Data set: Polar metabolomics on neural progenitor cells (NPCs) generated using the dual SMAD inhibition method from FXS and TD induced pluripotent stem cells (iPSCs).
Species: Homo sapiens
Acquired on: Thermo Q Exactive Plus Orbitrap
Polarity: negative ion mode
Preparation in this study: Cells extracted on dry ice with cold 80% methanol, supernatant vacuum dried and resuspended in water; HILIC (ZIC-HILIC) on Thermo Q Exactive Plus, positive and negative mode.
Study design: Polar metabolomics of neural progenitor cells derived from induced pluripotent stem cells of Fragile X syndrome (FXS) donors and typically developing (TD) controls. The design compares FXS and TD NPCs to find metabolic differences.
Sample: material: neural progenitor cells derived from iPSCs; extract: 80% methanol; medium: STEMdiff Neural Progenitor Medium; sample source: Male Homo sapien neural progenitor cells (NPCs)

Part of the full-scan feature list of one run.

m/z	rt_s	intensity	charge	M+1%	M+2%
487.100	543	5.6e5	-	-	-
192.017	543	5.5e5	-	-	-
604.131	543	2.8e5	1	13	-
323.029	543	2.5e5	1	12	-
313.044	543	1.4e5	-	-	-
122.032	543	1.4e5	-	-	-
421.065	544	7.3e5	1	8	-
443.047	544	2.0e5	-	-	-
120.980	545	2.4e5	-	-	-
157.013	545	2.2e5	-	-	-
103.039	545	1.7e5	-	-	-
96.044	545	1.3e5	-	-	-
113.023	546	3.1e5	-	-	-
345.023	546	2.1e5	-	-	-
380.026	546	2.0e5	-	-	-
684.051	548	1.3e5	-	-	-
360.016	548	4.8e5	-	-	-
606.024	548	2.6e5	-	-	-
606.034	548	2.3e5	-	-	-
246.968	549	5.2e5	-	-	-
398.956	549	3.2e5	-	-	-
73.028	549	3.2e5	-	-	-
100.984	549	3.1e5	-	-	-
280.104	549	3.0e5	-	-	-
90.970	549	2.4e5	-	-	-
344.039	549	1.6e5	-	-	-
377.013	549	1.4e5	-	-	-
613.140	549	9.0e5	1	24	7
258.038	549	3.2e5	-	-	-
628.058	550	7.0e5	1	18	4
85.028	550	5.1e5	-	-	-
427.054	551	3.4e5	1	17	-
324.945	551	2.0e5	-	-	-
80.964	552	4.5e5	-	-	-
166.053	552	3.2e5	-	-	-
476.075	552	2.7e5	1	12	-
172.957	552	2.2e5	-	-	-
119.034	552	1.7e5	-	-	-
243.027	552	8.8e5	1	6	-
419.068	552	3.0e5	1	18	-
